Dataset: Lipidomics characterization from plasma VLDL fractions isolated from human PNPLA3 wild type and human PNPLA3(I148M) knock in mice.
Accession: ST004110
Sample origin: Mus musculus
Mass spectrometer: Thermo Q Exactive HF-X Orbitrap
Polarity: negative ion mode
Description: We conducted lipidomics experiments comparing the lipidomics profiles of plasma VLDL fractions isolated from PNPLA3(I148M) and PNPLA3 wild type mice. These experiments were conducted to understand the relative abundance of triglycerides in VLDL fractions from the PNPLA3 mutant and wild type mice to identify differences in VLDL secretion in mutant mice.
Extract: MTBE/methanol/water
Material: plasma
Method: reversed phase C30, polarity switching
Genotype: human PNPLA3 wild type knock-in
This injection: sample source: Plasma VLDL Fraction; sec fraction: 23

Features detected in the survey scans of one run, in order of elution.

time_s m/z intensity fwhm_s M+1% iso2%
217 248.8273 8.2e4 54 - -
218 248.9495 2.0e5 9 - -
218 728.4364 1.0e5 12 49 -
218 227.0281 8.0e4 61 - -
218 586.8378 5.7e4 13 - -
218 638.8130 5.7e4 20 - -
218 506.8724 5.5e4 15 - -
218 212.9789 5.3e4 48 - -
218 352.8543 4.9e4 4 - -
219 249.1166 9.3e4 56 - -
219 248.7298 9.1e4 73 - -
219 249.2140 7.3e4 9 - -
219 508.8931 6.6e4 77 - -
219 492.8560 6.0e4 82 - -
219 556.8712 5.4e4 65 - -
219 249.9638 5.1e4 12 - -
220 350.2706 1.9e5 8 - -
220 334.0265 5.0e4 9 - -
221 224.8253 8.9e4 4 - -
221 208.0725 8.0e4 98 - -
222 262.9895 6.3e4 57 - -
222 472.9109 4.9e4 7 - -
223 249.0069 2.4e5 13 - -
223 248.9366 9.6e4 4 - -
223 371.1189 5.6e4 18 - -
223 347.8760 5.4e4 21 - -
224 610.8428 8.0e4 88 - -
224 844.9478 5.6e4 20 - -
225 212.9648 6.0e4 50 - -
226 285.9089 6.6e4 7 - -
227 224.8225 1.5e5 33 - -
227 204.9564 6.2e4 37 - -
228 272.8988 7.0e4 67 - -
229 534.9313 5.7e4 10 - -
231 680.4157 1.4e5 16 36 -
231 294.9538 6.3e4 6 - -
231 480.9603 5.0e4 20 - -
232 540.9239 7.0e4 22 - -
232 212.9106 6.9e4 17 - -
232 514.8940 6.0e4 75 - -
232 227.9065 5.0e4 12 - -
233 201.0989 5.3e4 11 - -
233 334.0266 5.1e4 7 - -
236 251.0917 7.1e4 8 - -
236 584.8410 5.3e4 13 - -
238 602.8538 7.2e4 58 - -
238 250.1592 7.0e4 32 - -
239 248.9373 1.0e5 6 - -
239 257.9396 7.7e4 49 - -
239 616.8702 7.0e4 11 - -
240 658.8199 6.6e4 17 - -
241 249.9640 6.2e4 13 - -
242 503.9067 4.9e4 9 - -
243 334.0264 5.5e4 17 - -
246 304.9144 7.0e4 24 - -
246 393.9433 5.9e4 27 - -
247 285.9091 8.4e4 21 - -
247 250.9805 5.6e4 56 - -
247 844.9477 5.6e4 9 - -
247 245.9890 4.9e4 13 - -
248 353.9550 6.6e4 26 - -
248 556.8714 6.1e4 8 - -
249 480.9607 6.9e4 12 - -
250 248.9494 2.2e5 22 - -
250 212.9790 5.2e4 30 - -
251 249.0507 1.9e5 4 - -
253 224.8208 1.1e5 44 - -
253 540.9238 7.3e4 36 - -
253 372.1138 5.2e4 11 - -
253 504.8778 5.0e4 17 - -
253 249.9637 4.9e4 12 - -
254 236.9297 8.3e4 27 - -
256 494.8525 5.9e4 21 - -
256 582.8825 5.1e4 17 - -
257 452.9233 6.2e4 28 - -
258 638.8129 6.4e4 4 - -
259 301.5249 5.3e4 7 - -
259 522.9101 7.7e4 107 - -
259 362.8760 6.0e4 29 - -
261 338.2706 1.3e5 8 - -
261 548.9480 5.1e4 7 - -
262 616.8705 7.1e4 6 - -
262 494.8717 5.6e4 9 - -
262 251.0917 5.5e4 18 - -
262 204.9565 5.1e4 7 - -
263 257.9396 6.1e4 28 - -
264 249.9635 5.5e4 13 - -
267 534.9313 6.0e4 24 - -
268 242.1765 7.2e4 16 - -
268 334.0264 6.0e4 12 - -
268 430.0092 5.6e4 4 - -
268 490.8586 6.9e4 23 - -
268 250.9805 5.9e4 6 - -
268 348.8576 5.3e4 14 - -
268 844.9486 5.0e4 18 - -
269 339.9046 1.3e5 28 - -
269 569.3660 5.3e4 6 - -
270 514.9213 7.8e4 18 - -
270 272.0507 7.5e4 17 - -
270 212.9648 6.2e4 29 - -
270 576.8826 5.6e4 37 - -
271 486.9521 8.9e4 89 - -
271 642.8067 7.9e4 45 - -
272 568.3627 1.7e5 9 - -
272 480.9608 5.9e4 32 - -
272 470.9133 5.7e4 18 - -
272 380.9310 5.6e4 7 - -
274 602.8531 7.1e4 45 - -
274 285.9093 7.0e4 20 - -
274 249.9640 5.0e4 14 - -
276 414.9849 6.0e4 10 - -
276 279.0097 5.2e4 10 - -
276 346.9971 8.5e4 21 - -
276 393.9434 5.4e4 11 - -
277 326.2703 8.4e4 12 - -
279 610.8428 7.0e4 9 - -
279 472.9117 5.8e4 15 - -
279 334.0264 5.5e4 12 - -
279 212.9790 5.4e4 38 - -
280 362.9414 6.8e4 21 - -
280 584.8403 5.1e4 6 - -
283 294.9539 7.2e4 18 - -
283 301.5257 5.4e4 19 - -
284 247.1054 8.4e4 38 - -
284 470.9133 5.2e4 20 - -
287 224.8231 1.0e5 21 - -
288 251.0917 8.3e4 34 - -
288 576.8831 6.8e4 19 - -
289 248.9494 1.9e5 57 - -
289 590.8974 1.0e5 7 - -
289 632.8835 5.7e4 19 - -
290 249.9638 6.4e4 13 - -
290 452.9235 5.9e4 10 - -
291 607.8522 5.0e4 7 - -
292 634.8802 8.2e4 12 - -
292 584.8406 4.9e4 13 - -
294 249.0144 9.1e4 5 - -
294 248.8308 8.8e4 35 - -
294 490.8584 6.4e4 43 - -
295 224.8199 1.1e5 13 - -
295 548.8827 5.5e4 13 - -
295 638.8133 5.5e4 30 - -
296 494.8529 5.6e4 40 - -
297 248.9974 2.2e5 49 - -
297 249.1172 8.6e4 37 - -
297 458.8947 8.5e4 11 - -
297 262.9896 7.8e4 25 - -
298 508.3413 6.3e4 5 - -
298 272.0508 5.8e4 15 - -
299 248.9451 2.1e5 8 - -
299 248.7301 6.5e4 24 - -
300 540.9236 6.7e4 20 - -
300 460.8920 6.2e4 12 - -
300 688.7860 5.5e4 19 - -
300 616.8702 9.5e4 12 - -
300 556.8718 6.3e4 19 - -
300 239.0672 5.0e4 8 - -
302 208.0725 8.3e4 101 - -
302 250.9804 6.5e4 34 - -
302 452.9235 6.0e4 14 - -
304 230.9559 5.1e4 6 - -
305 304.9144 7.4e4 34 - -
305 362.8760 6.0e4 13 - -
306 456.8980 8.4e4 78 - -
306 508.8930 7.8e4 31 - -
307 602.8536 8.1e4 19 - -
307 588.8352 6.8e4 70 - -
309 353.9547 5.8e4 29 - -
310 248.7297 7.4e4 7 - -
310 554.9390 6.1e4 20 - -
310 316.0961 6.1e4 10 - -
311 430.0099 5.1e4 11 - -
313 249.9639 7.3e4 31 - -
313 506.8721 6.7e4 33 - -
313 236.9295 5.6e4 12 - -
313 212.9879 5.1e4 15 - -
317 586.8378 8.4e4 48 - -
317 632.8836 5.8e4 14 - -
318 229.0081 6.5e4 12 - -
318 688.7868 5.6e4 12 - -
319 224.8227 1.2e5 65 - -
319 243.0605 6.6e4 12 - -
319 556.8707 6.3e4 54 - -
319 638.8130 7.6e4 35 - -
319 571.8935 5.7e4 19 - -
320 584.8406 7.8e4 19 - -
320 590.8326 5.5e4 10 - -
321 212.9790 7.2e4 71 - -
321 346.9974 6.8e4 28 - -
321 230.9560 5.7e4 20 - -
322 249.0012 1.9e5 5 - -
322 642.8069 8.3e4 66 - -
322 572.8218 5.4e4 11 - -
323 304.9143 6.2e4 16 - -
323 548.8826 5.7e4 38 - -
326 542.8531 7.5e4 38 - -
326 249.9638 5.3e4 13 - -
327 480.9607 6.6e4 35 - -
327 244.0554 7.4e4 16 - -
327 582.8821 5.7e4 8 - -
